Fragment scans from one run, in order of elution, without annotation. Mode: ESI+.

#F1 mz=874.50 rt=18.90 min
588.4922:23 644.4440:17 780.5296:21 796.5269:39 833.4449:19 850.6133:23 851.4861:100 852.4716:51 853.4552:21 853.9604:19 854.4607:47 855.2774:17 855.5128:21 856.5135:18 856.5965:22 857.0956:17 858.5533:35 859.5552:22 860.4540:28 862.4921:26 862.6391:23 863.4288:24 864.4017:22 864.5378:19 866.5505:17 870.4844:37 871.4854:26 872.5308:38

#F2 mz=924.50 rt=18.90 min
112.8958:30 521.3095:36 532.3200:31 644.4512:34 648.4475:29 658.4036:29 676.4371:31 692.3834:57 694.3882:57 752.3259:33 754.3240:37 756.3290:33 772.3145:37 796.4973:40 900.4896:31 901.3110:34 901.5417:32 903.3430:36 906.5552:40 907.8095:34 909.5123:34 910.2269:36 915.4208:29 918.6141:84 921.3307:32 921.9979:48 922.4841:46 922.6226:100

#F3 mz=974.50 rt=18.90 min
581.2463:50 692.3705:70 694.3548:64 712.3792:55 826.2501:86 846.2401:47 900.1967:55 950.7432:57 951.3821:78 953.1498:64 953.4979:75 954.5918:46 955.5242:57 956.1770:86 959.4239:57 959.5522:54 962.1276:57 962.2532:50 962.6647:57 963.9958:46 964.4504:47 965.4898:100 966.2010:65 967.5129:79 968.6714:58 968.8575:90 969.4994:72 971.4290:50

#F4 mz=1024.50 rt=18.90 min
437.2030:26 972.1573:31 1001.3907:36 1001.6499:36 1002.4456:26 1003.4117:42 1004.4139:52 1004.5303:39 1005.4615:37 1006.8457:42 1007.6031:26 1008.7511:47 1009.5529:58 1010.4562:26 1010.6986:26 1012.7020:26 1012.8815:66 1013.4877:21 1013.5651:47 1015.6252:21 1016.4130:42 1016.5976:21 1017.4260:58 1017.5684:68 1020.4976:24 1021.1685:21 1022.5687:100 1022.8895:21

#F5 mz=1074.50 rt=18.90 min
112.8951:40 437.2266:45 564.3287:51 636.4706:31 797.5136:61 802.4536:35 940.1755:38 942.1959:57 990.1163:39 992.1525:39 1041.6912:59 1043.2733:40 1050.4928:70 1051.4844:60 1053.5159:50 1058.6560:75 1059.3468:60 1059.6967:60 1061.4562:100 1062.5442:40 1062.6323:40 1063.2834:40 1064.4581:50 1066.1727:30 1066.6500:60 1069.0013:40 1069.5144:61 1070.0359:40

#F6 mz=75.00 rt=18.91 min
50.0149:5 51.0212:3 53.0004:8 53.0368:5 55.0507:6 56.0497:4 58.0673:5 59.0484:100 60.0483:10 60.0774:3 61.0252:5 61.0373:5 69.0434:12 72.0813:5

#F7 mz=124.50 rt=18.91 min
55.0558:7 58.0653:66 59.0493:31 59.0725:19 65.0399:23 69.0702:5 70.0684:8 72.0803:16 73.0665:23 77.0397:15 79.0528:10 86.0602:6 89.0576:5 91.0516:9 92.0460:7 93.0325:12 93.0680:6 107.0725:13 109.0103:6 109.0794:5 114.0938:11 118.0383:5 118.0859:100 119.0576:5 119.0916:11 120.0839:5 121.0277:25 122.0984:9

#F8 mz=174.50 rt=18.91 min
77.0402:16 95.0487:11 96.9530:11 102.0913:14 105.0314:18 105.0705:15 107.0501:16 115.0545:17 117.0578:17 130.0685:11 133.0626:16 135.0437:28 135.0977:12 146.0771:12 149.0225:49 149.1164:13 150.0262:14 152.1444:11 158.0981:21 158.1528:100 159.1578:18 161.0929:11 162.1102:16 163.0751:15 163.1159:11 170.0942:17 171.1110:11 172.1051:18

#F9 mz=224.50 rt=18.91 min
77.0365:15 91.0536:18 93.0678:23 141.0000:23 149.0216:100 155.0686:15 158.0253:13 159.0644:27 161.0938:17 165.0529:16 173.0794:17 175.1471:15 177.0501:18 177.1239:17 185.1157:15 193.1426:22 195.1198:14 203.1426:14 205.1572:82 206.1622:13 207.1670:27 211.0878:14 214.0932:15 217.1100:26 219.1428:16 219.1745:27 220.1782:42 222.1135:25

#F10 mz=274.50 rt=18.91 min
57.0692:4 112.8934:3 121.0279:5 149.0227:100 150.0259:15 201.0461:3 205.0892:6 256.2985:13 270.2823:5 270.3127:5

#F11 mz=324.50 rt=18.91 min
58.0642:13 91.0528:38 105.0316:19 112.8963:15 131.0875:13 147.0804:51 151.1022:9 161.1345:10 163.0762:100 164.0784:12 175.1142:14 197.9280:14 212.2342:12 240.2701:61 241.2732:16 257.2218:9 277.2155:9 291.2428:10 304.3022:46 305.2326:10 305.3007:16 307.1917:11 307.2383:17 309.1974:15 309.2165:10 311.2586:18 313.2395:23 317.1158:17

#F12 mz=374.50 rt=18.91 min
57.0709:7 101.0978:5 105.0329:11 112.8956:4 147.0800:5 149.0228:17 163.0753:100 164.0789:12 199.0729:38 257.0740:7 299.1635:50 300.1614:8 301.2521:6 303.2343:4 305.2487:8 329.2451:18 333.2502:6 335.2693:4 341.0960:9 341.2440:5 343.1576:11 345.2478:6 347.2596:17 355.0849:5 355.2831:11 365.1356:18 365.2704:7 371.2492:4

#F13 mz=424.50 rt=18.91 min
223.1679:23 299.1637:24 327.2233:19 341.2683:19 353.2464:26 371.2607:19 385.3144:21 389.2700:61 390.2775:20 391.2860:30 393.3038:18 399.2490:100 400.2559:54 400.3446:42 401.2715:34 401.3457:28 403.2314:28 405.3023:18 407.2823:47 408.2853:35 409.2939:22 411.2532:26 411.2996:22 413.2697:22 415.2387:21 419.2408:19 419.3185:21 421.2297:64

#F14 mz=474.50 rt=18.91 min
184.0724:40 249.1835:27 341.0183:47 401.3089:37 403.3229:29 409.3143:28 417.3016:24 419.3208:30 425.3187:26 427.3207:26 429.0858:31 429.3333:41 437.3286:43 443.3125:38 445.1240:59 445.3324:59 446.1234:26 447.3459:46 451.2934:29 453.3315:23 457.2985:48 459.3138:55 461.3258:69 462.3325:26 463.3419:100 465.2654:23 465.3430:49 469.3533:24

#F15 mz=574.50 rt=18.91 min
355.2662:31 375.3267:24 517.3832:26 533.3807:37 550.3856:27 551.3220:23 551.3753:24 552.4008:25 553.3294:48 554.3652:44 555.3636:46 557.2604:22 559.2949:31 559.3820:58 559.4706:22 560.3147:29 560.3893:31 561.3211:83 562.3353:22 563.3328:83 564.3534:25 565.3116:27 565.3607:34 569.3185:100 569.4362:26 570.3303:51 571.3417:98 572.3547:23

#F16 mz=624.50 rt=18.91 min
221.0849:21 281.0520:13 341.3075:17 355.0717:63 356.0675:21 401.3418:15 429.3381:20 447.3475:17 603.3901:16 604.3502:13 605.3521:23 606.3568:15 610.1788:100 610.4309:16 611.1851:59 611.3725:19 612.1882:39 613.1854:18 615.1837:14 615.4418:30 616.1763:53 616.4436:19 617.1829:28 618.4340:18 619.4925:18 620.4411:34 621.4171:16 622.4432:15

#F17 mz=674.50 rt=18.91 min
184.0757:13 227.2017:21 429.0916:21 430.0851:15 543.1849:17 585.3843:19 599.2498:13 600.4662:17 616.1780:20 651.5211:14 652.4116:14 653.2753:21 654.4499:17 655.3271:100 656.3223:36 657.3374:29 657.4323:12 658.4660:16 659.3447:15 659.4103:21 661.3464:24 663.4417:13 664.4588:30 665.4357:12 666.4193:26 667.4017:12 669.4078:12 671.4095:15

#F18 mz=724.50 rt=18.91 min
184.0752:100 227.2035:28 332.3276:22 381.1027:23 587.3889:23 623.3318:32 644.4856:21 671.3591:18 700.3726:29 701.4764:24 702.4002:27 706.5502:46 707.4945:21 708.3998:19 708.4859:46 709.3525:19 709.5019:19 710.4328:28 713.3212:21 714.3558:23 716.5051:52 717.5125:21 717.5644:49 718.5548:53 719.3987:83 720.3962:43 721.3056:29 721.4179:28

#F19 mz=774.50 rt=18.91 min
184.0747:44 185.0775:5 737.4621:4 758.2371:4 758.5753:100 759.5778:56 760.2311:3 760.5873:34 761.5865:11 762.5914:4 763.4286:5 764.4382:4 770.5189:3

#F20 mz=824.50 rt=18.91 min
184.0744:70 399.2480:16 421.2327:12 437.2069:36 758.5640:15 761.4497:10 797.5332:14 804.5264:24 806.5578:85 807.4508:36 807.5765:33 808.4681:12 808.5842:65 809.4729:10 809.5891:47 810.4914:20 810.5960:100 811.6118:47 812.6108:13 813.4818:12 814.5171:14 816.5610:16 818.5162:10 818.6201:20 819.5742:14 820.5218:42 821.5378:38 822.5207:46

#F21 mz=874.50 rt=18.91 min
437.2072:40 586.5043:21 616.4505:21 678.4080:27 680.3901:20 720.3994:23 780.5380:21 798.5452:24 850.5511:42 851.4824:100 852.4787:35 854.5154:34 855.5375:33 856.4855:35 857.5109:32 858.0772:20 858.4669:35 858.6144:23 861.4193:29 862.4733:23 863.4809:20 864.5312:30 865.2714:20 865.5414:22 867.4370:28 870.5029:25 871.4733:25 872.5430:35

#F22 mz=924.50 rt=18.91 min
689.4531:45 694.3699:42 696.3816:37 700.3793:39 796.3199:61 808.2703:42 824.2863:37 826.2941:43 842.2402:40 888.2234:38 900.5290:58 902.5571:51 905.4747:39 906.2913:45 906.5283:84 906.9456:39 907.2480:42 907.5874:52 908.2767:52 909.2587:100 912.2392:49 913.5705:58 915.4362:39 917.5573:45 919.5390:52 922.0134:97 922.4962:52 922.6796:58

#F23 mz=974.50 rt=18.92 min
517.3015:70 766.3130:50 770.3057:59 796.5160:61 824.2980:61 840.2971:55 848.2700:52 900.1828:72 904.1797:79 918.1691:73 953.6039:44 954.1825:73 954.6628:100 956.1182:66 956.5402:51 958.6416:56 959.1538:45 960.1770:66 962.1471:41 962.3793:52 962.7123:66 964.1676:52 964.6964:66 965.5548:52 966.5497:67 968.5225:52 970.2021:74 971.6215:60

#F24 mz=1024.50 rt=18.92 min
112.8959:32 658.3451:29 706.3606:42 796.5127:100 928.2054:69 958.1402:32 975.9069:57 1001.6310:36 1002.4166:54 1002.7308:36 1003.3987:33 1004.1086:54 1005.4426:36 1005.5233:65 1006.8043:43 1007.4498:36 1009.1880:43 1011.5868:29 1013.4562:87 1015.6259:43 1018.7230:29 1019.5114:44 1019.9133:36 1019.9584:36 1020.4817:29 1020.6441:36 1021.4383:29 1021.6143:51

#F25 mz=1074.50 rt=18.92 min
112.8960:35 671.3183:40 944.2277:63 976.1804:64 978.1802:40 1051.6345:33 1052.3143:58 1052.5653:33 1052.8824:75 1053.6340:100 1056.4742:50 1056.6041:42 1057.2035:33 1058.9427:99 1059.6753:75 1061.1166:33 1061.3768:33 1062.6133:37 1063.1941:83 1063.5634:67 1067.5878:84 1068.8248:34 1069.4066:42 1069.5660:76 1070.4368:42 1071.6168:50 1072.4752:34 1072.7435:34

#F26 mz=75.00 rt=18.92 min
53.0012:18 53.0376:3 59.0485:100 60.0480:5 60.0832:4 61.0316:10 69.0433:13

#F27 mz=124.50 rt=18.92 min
55.0525:6 56.0480:9 58.0641:77 59.0484:51 59.0709:22 60.0420:5 61.0345:9 65.0378:18 70.0633:9 72.0799:19 73.0636:18 77.0384:10 79.0513:11 81.0706:6 86.0965:6 91.0508:6 93.0328:7 93.0604:10 105.0281:5 107.0763:11 108.0822:10 109.0095:8 114.0899:7 118.0858:100 119.0874:8 120.0824:12 121.0288:16 121.0888:13

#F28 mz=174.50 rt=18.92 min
73.0632:15 77.0391:23 93.0636:13 102.0893:21 105.0343:18 105.0675:12 107.0466:16 107.0775:15 109.0642:13 112.8946:17 115.0546:14 121.0285:18 135.0434:24 135.1001:23 143.0809:16 145.0806:18 149.0214:69 150.0260:14 157.0890:15 158.0982:19 158.1537:100 159.1546:15 161.1039:14 162.1092:22 163.0397:14 163.0721:13 164.1286:12 170.0945:13

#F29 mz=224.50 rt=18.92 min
57.0677:15 69.0688:28 91.0545:19 93.0676:17 129.0691:17 137.0950:15 141.0007:16 145.0994:18 149.0228:100 155.0756:18 159.0665:34 161.0921:17 165.0555:20 167.1039:21 173.0782:20 177.0564:40 179.0916:21 185.1339:15 187.1111:18 196.1267:14 205.1590:77 206.1589:18 209.0990:17 211.1543:19 217.1020:20 219.1727:17 220.1793:27 222.1129:32

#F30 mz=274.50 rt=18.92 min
57.0706:3 121.0286:4 149.0251:100 150.0277:13 201.0465:4 205.0886:5 256.3028:11 270.3215:3

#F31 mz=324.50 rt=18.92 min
58.0657:15 67.0554:9 91.0555:63 105.0346:25 112.8967:13 113.0587:14 114.8932:9 119.0871:8 147.0824:36 163.0768:90 164.0804:16 231.2149:9 240.2691:100 241.2735:17 277.2185:8 279.2345:9 291.2685:8 297.1602:8 303.2328:14 304.3018:56 305.3065:12 307.2592:16 308.2462:10 309.2152:12 312.3364:10 313.2359:26 317.1197:14 319.2409:14

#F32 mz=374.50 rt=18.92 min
57.0691:6 105.0340:15 129.0526:5 147.0744:6 149.0224:20 163.0747:100 164.0777:12 195.1360:6 199.0718:33 257.0759:5 299.1607:48 300.1638:7 301.2514:9 305.2489:10 311.2356:7 319.2658:6 329.2497:28 330.2537:7 333.2580:8 343.1602:5 347.2535:24 348.2573:6 351.1964:6 355.2844:12 365.1347:22 365.2732:8 366.1360:5 371.2513:5

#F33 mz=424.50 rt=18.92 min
199.0707:23 249.1851:26 277.2195:21 299.1629:31 353.2473:23 371.2617:46 373.2910:29 385.3113:29 389.2666:100 390.2724:22 391.2841:37 399.2513:88 400.2540:43 400.3437:70 401.2316:33 401.3241:38 403.2262:65 403.3221:25 405.3067:31 406.3154:23 407.2835:71 408.2857:58 409.2931:47 411.2598:43 413.2697:28 417.3010:40 419.3170:42 421.2326:75

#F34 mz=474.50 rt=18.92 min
147.0670:23 184.0745:32 221.0847:32 249.1864:28 279.2292:23 341.0191:51 399.2799:24 401.3159:29 403.3245:26 409.3023:23 417.3056:44 419.3191:62 421.3295:24 427.3193:31 429.0891:30 429.3318:35 437.3290:33 443.3194:48 445.1234:67 445.3305:82 446.1220:24 447.3455:51 451.3253:29 457.2982:41 459.3107:33 461.3199:59 463.3396:100 465.3561:41

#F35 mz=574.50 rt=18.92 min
501.3535:24 512.4111:28 517.3798:33 533.3821:23 535.4067:26 549.3745:22 550.6307:26 553.3405:45 554.3586:46 555.3643:41 557.2640:33 557.3841:22 559.3105:30 559.3876:38 559.4801:30 560.3000:26 560.4854:26 561.3183:62 561.4849:25 563.3384:39 564.4323:27 565.3506:34 569.3160:100 569.4246:33 570.3411:26 571.3393:37 571.3823:26 572.3383:30

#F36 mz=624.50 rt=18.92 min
221.0862:17 355.0728:59 356.0749:23 429.3380:23 603.4195:17 605.3555:60 607.3479:37 608.3955:28 609.3718:24 609.4448:19 610.1873:100 611.1910:66 612.1896:44 613.1943:23 614.4305:15 615.3199:16 615.4490:44 616.1784:65 616.4462:23 617.1844:29 617.3665:20 617.4690:28 618.4344:22 619.4805:49 620.4287:31 620.4819:19 621.4207:30 622.4151:17

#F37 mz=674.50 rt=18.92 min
184.0746:13 227.1994:27 341.0206:18 355.0645:13 429.0822:29 599.2489:22 616.1858:13 617.1698:15 651.2603:15 652.4397:18 655.3099:100 656.3130:38 657.3215:14 657.3845:16 658.5156:13 659.3791:26 660.3782:20 661.3418:31 661.4054:18 663.4211:16 664.4517:38 665.3912:24 665.4551:14 666.4011:21 667.3998:14 670.3815:12 671.3750:12 672.4578:20

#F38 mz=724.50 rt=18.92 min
184.0750:100 227.2025:23 586.3643:21 644.4990:21 700.4472:18 701.4319:37 703.4540:22 706.5302:19 708.4747:50 709.4373:39 710.4154:25 711.4432:23 713.3644:20 713.4259:27 714.3558:27 715.3464:25 716.5212:18 717.3878:20 717.4648:22 717.5616:47 718.5599:19 719.3890:70 720.4026:41 720.5586:18 721.4031:25 722.4528:20

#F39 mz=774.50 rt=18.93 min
184.0730:42 185.0762:4 737.4542:6 738.4653:3 758.5733:100 759.5763:55 760.5806:33 761.5848:13 762.5856:3 763.4323:5

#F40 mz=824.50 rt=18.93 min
184.0750:65 437.2010:16 758.5703:13 761.4631:13 763.4689:14 800.5559:14 800.9894:13 804.5519:24 805.5466:15 806.5693:85 807.4584:47 807.5769:45 808.4731:20 808.5868:86 809.5947:34 810.6015:100 811.6047:46 812.5970:14 812.6920:17 814.5138:18 814.5673:12 816.5984:16 817.4674:13 818.5909:18 820.5281:69 821.5229:24 822.3805:14 822.5357:61

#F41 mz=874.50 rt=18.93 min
546.3313:32 581.2152:22 632.4079:26 662.4024:23 678.3969:27 736.3695:25 796.5081:50 850.5876:30 851.4749:100 852.5051:27 853.4427:30 854.5352:58 855.5084:65 856.3921:25 856.5220:43 857.1537:27 857.5000:42 857.5903:30 858.4969:27 859.2377:40 860.5638:23 861.4988:47 862.4780:33 863.6064:25 864.5851:43 870.4862:27 871.5605:30 872.5383:47

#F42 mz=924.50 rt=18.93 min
676.3900:34 692.3820:38 694.3763:52 708.3622:41 750.3236:42 794.3206:42 796.5079:37 824.2642:27 826.2623:27 834.2697:32 870.2523:82 872.2399:39 882.2215:30 900.5048:33 901.4543:31 902.4977:44 903.3464:40 904.5582:48 905.4911:47 906.2866:100 907.2532:35 908.2658:35 912.4687:31 918.3163:27 918.5928:35 919.6260:45 922.0037:71 922.6249:71

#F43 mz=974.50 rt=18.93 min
546.3419:44 563.2035:25 616.1923:29 674.3740:37 676.3925:37 690.4026:42 712.3786:33 810.2808:25 846.2310:39 900.1743:40 902.1944:32 952.6389:27 954.4837:33 955.4611:64 956.1946:27 956.4304:77 957.4541:38 958.1837:52 960.9978:49 961.8187:27 962.1630:50 964.7860:44 964.9182:33 966.4720:33 966.6412:100 968.4121:33 969.6260:44 972.1001:31

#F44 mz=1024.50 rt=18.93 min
545.3236:45 797.5287:55 967.1342:38 986.4926:30 1000.0718:46 1001.5327:38 1003.4733:96 1004.0698:35 1005.2143:46 1005.4695:31 1007.4498:58 1007.9698:58 1008.6425:38 1009.0605:84 1009.5800:54 1010.6258:54 1010.7810:31 1013.3783:42 1014.4140:38 1016.1174:54 1016.6057:31 1016.8353:100 1017.6004:47 1018.0290:31 1018.3669:62 1018.6058:54 1019.0836:31 1020.8105:47

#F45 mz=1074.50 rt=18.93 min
477.3020:28 736.3688:28 796.5363:33 844.3096:30 854.2651:60 944.2147:55 962.0927:32 962.1954:32 1013.2314:33 1048.3142:33 1053.5342:63 1054.4672:38 1057.2889:96 1058.4803:33 1058.6172:58 1058.8801:42 1060.4293:100 1060.7236:42 1061.4044:42 1062.7300:33 1068.7247:51 1069.3328:84 1070.5106:25 1070.5785:25 1070.7437:33 1071.7222:51 1071.8372:34 1072.7205:50

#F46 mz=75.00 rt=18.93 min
51.0221:4 53.0016:14 53.0369:6 55.0512:3 56.0499:4 58.0361:7 59.0484:100 60.0525:6 60.0812:8 61.0286:12 69.0427:28 70.0661:6 72.0799:8

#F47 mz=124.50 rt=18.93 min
55.0526:7 58.0339:6 58.0640:59 59.0479:34 59.0706:18 61.0253:9 65.0375:18 70.0628:8 72.0793:19 73.0639:23 77.0368:10 78.0376:10 84.0778:9 91.0532:12 93.0518:12 94.0616:6 105.0683:7 106.0660:8 108.0752:7 109.0067:6 109.0736:6 114.0947:7 117.0657:6 118.0850:100 119.0865:8 121.0265:20 121.0911:9 122.0913:13

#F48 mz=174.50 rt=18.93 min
57.0682:10 73.0632:14 77.0369:19 91.0530:13 93.0638:10 102.0895:12 105.0310:12 105.0684:14 107.0467:14 112.8918:11 118.0637:12 120.0804:11 130.0656:12 131.0826:10 134.0675:12 135.0428:33 137.0970:12 149.0213:64 152.1405:14 157.0891:13 158.0871:13 158.1524:100 159.1588:12 162.1213:12 163.0366:14 163.0770:15 170.0975:14 172.1012:19

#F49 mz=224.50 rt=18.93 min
57.0676:25 69.0687:16 77.0371:21 91.0533:25 93.0692:22 107.0840:17 121.0297:19 129.0689:17 135.0776:17 145.0995:19 147.1150:20 149.0220:100 159.0648:21 159.1171:16 161.0962:20 165.0532:19 175.1447:18 177.1242:19 204.0961:16 205.1561:72 206.1590:19 207.1599:22 209.1171:17 214.0882:24 217.1080:22 219.1700:20 220.1827:34 222.1264:19

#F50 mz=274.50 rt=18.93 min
57.0706:3 121.0293:4 149.0243:100 150.0274:16 201.0470:5 205.0866:8 256.3015:9 270.2808:3

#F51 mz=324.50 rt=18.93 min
58.0639:16 81.0701:10 91.0527:62 105.0328:13 112.8957:17 113.0604:15 117.0672:10 133.0928:11 147.0783:51 163.0767:85 212.2280:15 240.2679:100 241.2712:23 277.2220:10 295.2362:10 301.1392:14 303.2288:12 304.2979:67 305.2521:15 305.3045:9 307.2528:17 309.2237:12 311.2444:13 312.3420:10 313.2371:27 314.2445:11 317.1172:15 317.2176:14

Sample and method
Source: Homo sapiens
MS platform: TripleTOF 5600+
Run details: clinical group: NASH without carcinoma; material: serum; method: SWATH positive mode
Title: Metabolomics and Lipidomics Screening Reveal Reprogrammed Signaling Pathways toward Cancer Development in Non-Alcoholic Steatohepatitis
